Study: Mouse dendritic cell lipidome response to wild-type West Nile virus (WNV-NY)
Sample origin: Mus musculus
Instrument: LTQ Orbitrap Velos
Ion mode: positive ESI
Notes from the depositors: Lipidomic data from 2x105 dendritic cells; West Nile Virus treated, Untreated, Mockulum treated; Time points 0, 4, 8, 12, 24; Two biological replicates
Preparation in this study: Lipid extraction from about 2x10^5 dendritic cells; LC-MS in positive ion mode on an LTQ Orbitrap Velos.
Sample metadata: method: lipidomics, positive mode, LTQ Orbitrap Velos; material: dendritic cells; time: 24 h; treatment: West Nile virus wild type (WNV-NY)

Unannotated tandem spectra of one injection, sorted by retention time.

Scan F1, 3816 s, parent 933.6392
[369.2163,93]|[821.6980,44]|[877.5388,999]

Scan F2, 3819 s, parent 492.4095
[228.2016,197]|[282.2921,361]|[446.2540,40]|[447.3801,999]|[474.4952,163]

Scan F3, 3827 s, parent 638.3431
[393.0884,88]|[394.0923,74]|[525.1835,68]|[526.1870,285]|[581.2449,118]|[582.2503,999]

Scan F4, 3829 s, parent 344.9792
[95.1109,164]|[109.0897,125]|[125.1686,112]|[128.9524,53]|[181.1895,60]|[189.1212,142]|[191.1542,219]|[205.2057,109]|[215.1106,74]|[217.2306,174]|[219.0896,127]|[225.1898,58]|[229.1638,67]|[243.1895,64]|[247.2049,83]|[259.0913,96]|[271.2673,208]|[275.2848,81]|[284.2052,201]|[285.1842,110]|[287.9536,52]|[289.1764,107]|[291.2873,66]|[299.3416,53]|[301.6799,71]|[309.2976,90]|[327.3320,999]|[328.3073,88]

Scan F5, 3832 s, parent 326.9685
[95.0500,43]|[98.9851,326]|[152.0631,133]|[153.0710,675]|[171.0817,134]|[175.0169,50]|[215.0274,111]|[228.0951,156]|[229.1029,237]|[233.0381,999]|[251.0487,439]|[309.0694,68]|[310.3129,437]|[326.9675,795]

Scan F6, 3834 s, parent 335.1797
[205.0587,84]|[213.1895,89]|[215.0897,121]|[223.0606,242]|[243.1225,511]|[271.1752,420]|[277.1414,97]|[279.0915,999]|[281.1105,56]|[317.2566,147]

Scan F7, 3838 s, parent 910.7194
[113.1427,49]|[184.0747,999]|[242.0796,43]|[261.8574,45]|[273.1041,42]|[283.2657,212]|[311.2960,139]|[448.9436,46]|[582.1536,43]|[616.4109,47]|[628.3865,56]|[641.4191,55]|[697.1709,53]|[746.6506,42]|[776.1708,49]|[839.6613,50]|[865.0280,46]|[894.0481,49]|[895.3893,52]|[901.6436,55]

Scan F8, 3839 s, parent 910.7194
[255.1293,184]|[283.1232,999]|[311.6861,217]|[313.2879,190]|[390.1674,181]|[455.6938,194]|[503.2568,190]|[511.4529,257]|[526.4048,207]|[609.5522,187]|[628.6829,165]|[637.5629,203]|[699.8954,231]|[704.5621,177]|[735.7914,225]|[738.6825,174]|[769.1255,198]|[825.4099,376]|[834.4338,218]|[839.8883,249]|[847.9298,493]|[850.5500,308]|[851.4893,198]|[852.6460,204]|[853.6836,425]|[854.7670,629]|[856.9487,161]|[892.5389,327]

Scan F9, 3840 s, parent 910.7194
[184.1423,191]|[255.2104,183]|[269.2480,195]|[283.2918,775]|[311.3556,303]|[374.3167,108]|[425.7881,174]|[437.4596,113]|[465.4781,115]|[563.4977,121]|[627.3929,158]|[629.2438,132]|[650.6470,226]|[655.7986,283]|[658.2231,136]|[693.5353,128]|[709.6396,110]|[749.8267,103]|[764.7087,220]|[770.5736,143]|[848.0824,219]|[850.7517,185]|[852.7384,118]|[854.6874,802]|[866.3274,120]|[875.7292,115]|[884.0033,114]|[892.8519,999]

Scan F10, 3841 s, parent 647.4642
[347.2650,58]|[385.2144,130]|[441.3097,999]|[442.3233,210]|[591.4390,301]|[592.4230,112]|[629.6827,61]

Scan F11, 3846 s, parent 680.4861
[141.9026,170]|[183.2346,170]|[186.0739,160]|[191.9684,160]|[206.1500,151]|[284.0793,146]|[369.1865,942]|[433.1561,269]|[510.3479,181]|[621.3115,208]|[624.2892,999]

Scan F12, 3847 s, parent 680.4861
[265.1226,118]|[309.2210,182]|[311.3071,156]|[315.2952,82]|[324.3173,111]|[365.4125,81]|[369.1228,230]|[383.1964,74]|[409.4038,188]|[423.4350,131]|[424.3705,83]|[433.1682,467]|[452.4563,181]|[474.1215,81]|[480.5313,78]|[578.8954,136]|[590.6440,97]|[595.3621,201]|[608.6547,90]|[621.4017,999]|[622.6624,126]|[624.3759,877]|[635.4674,94]|[644.7432,113]|[651.2733,240]|[662.3965,957]|[663.5330,595]|[668.9605,114]

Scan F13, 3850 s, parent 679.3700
[310.3009,101]|[322.0216,80]|[323.3978,242]|[396.8603,88]|[409.2615,95]|[423.4537,154]|[451.3860,89]|[465.4962,87]|[479.8195,89]|[483.4187,98]|[489.4629,106]|[493.5223,168]|[507.6097,161]|[535.4805,84]|[551.5566,117]|[567.1503,124]|[587.5042,90]|[607.6271,245]|[619.6143,75]|[621.4246,163]|[623.4791,519]|[647.7209,77]|[652.5356,82]|[661.0179,346]|[661.6500,999]|[662.5845,683]|[663.8311,99]|[670.3594,80]

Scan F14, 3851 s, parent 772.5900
[184.0123,999]|[631.5798,144]|[729.5332,224]

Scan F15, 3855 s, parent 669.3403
[277.2283,130]|[283.2859,53]|[295.2339,739]|[311.2031,110]|[339.9762,297]|[340.9906,57]|[613.5214,55]|[624.4658,79]|[650.6191,123]|[651.6667,324]|[652.3113,999]

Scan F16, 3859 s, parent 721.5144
[184.0311,999]|[185.0276,222]|[397.3672,132]|[580.6134,43]|[703.6561,78]

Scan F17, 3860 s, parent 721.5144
[184.0236,999]|[185.0219,195]|[397.2594,102]|[703.6887,55]

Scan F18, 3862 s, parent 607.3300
[223.0092,65]|[241.0412,102]|[242.1398,70]|[271.1886,69]|[272.2081,100]|[273.1928,65]|[279.0928,281]|[280.0845,273]|[281.1593,79]|[297.1780,104]|[298.1251,119]|[323.3120,62]|[335.1418,154]|[336.1528,269]|[337.1661,172]|[344.1242,41]|[354.2645,66]|[400.2231,40]|[438.1457,53]|[493.2888,62]|[494.2245,200]|[495.2333,195]|[549.3037,49]|[550.3120,291]|[551.3451,999]|[589.6024,183]

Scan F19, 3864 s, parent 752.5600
[361.3039,121]|[362.2747,160]|[363.2464,123]|[364.2455,351]|[365.2470,338]|[366.2560,187]|[387.3048,70]|[388.3185,152]|[389.3197,181]|[390.2701,469]|[391.2871,734]|[392.2918,582]|[611.5709,999]|[734.5935,424]

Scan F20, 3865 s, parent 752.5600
[361.2963,133]|[362.3033,141]|[363.2803,100]|[364.2731,301]|[365.2687,274]|[366.2861,143]|[387.3210,68]|[388.2875,144]|[389.3331,184]|[390.3091,439]|[391.2939,628]|[392.2948,494]|[611.5807,999]|[734.6187,329]

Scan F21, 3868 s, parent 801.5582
[203.0425,60]|[219.1055,999]|[728.4926,75]|[782.4702,41]|[783.8269,145]|[784.5405,191]

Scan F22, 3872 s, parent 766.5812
[184.0114,999]|[526.3183,117]|[625.5292,507]|[707.6418,46]|[749.6873,82]

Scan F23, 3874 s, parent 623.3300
[361.0977,162]|[417.1358,999]|[567.3154,50]

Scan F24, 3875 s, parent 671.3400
[295.2907,322]|[296.3079,225]|[297.3276,241]|[340.1182,90]|[342.0293,79]|[653.5803,333]|[654.3997,999]

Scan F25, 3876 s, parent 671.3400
[277.3124,58]|[295.3018,319]|[340.0423,104]|[341.1670,64]|[341.9711,204]|[651.4446,50]|[652.9994,70]|[654.2926,999]

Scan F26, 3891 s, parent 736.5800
[184.0750,999]|[185.0784,255]|[186.0791,104]|[736.5818,44]

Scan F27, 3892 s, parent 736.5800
[184.0459,999]|[185.0094,293]|[186.0255,106]

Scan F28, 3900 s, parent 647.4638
[347.1616,44]|[385.1861,60]|[441.2695,537]|[442.2913,99]|[591.4273,187]|[592.3917,54]|[629.6062,46]|[647.4711,999]

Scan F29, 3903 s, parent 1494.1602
[734.6659,935]|[748.7051,111]|[760.6554,999]|[774.6283,159]|[917.6769,50]|[1435.2377,49]

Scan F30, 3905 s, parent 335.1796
[205.0849,62]|[213.2350,113]|[215.1636,92]|[223.0181,188]|[243.1725,430]|[271.2050,424]|[277.1761,143]|[279.1116,999]|[281.1633,53]|[305.1450,53]
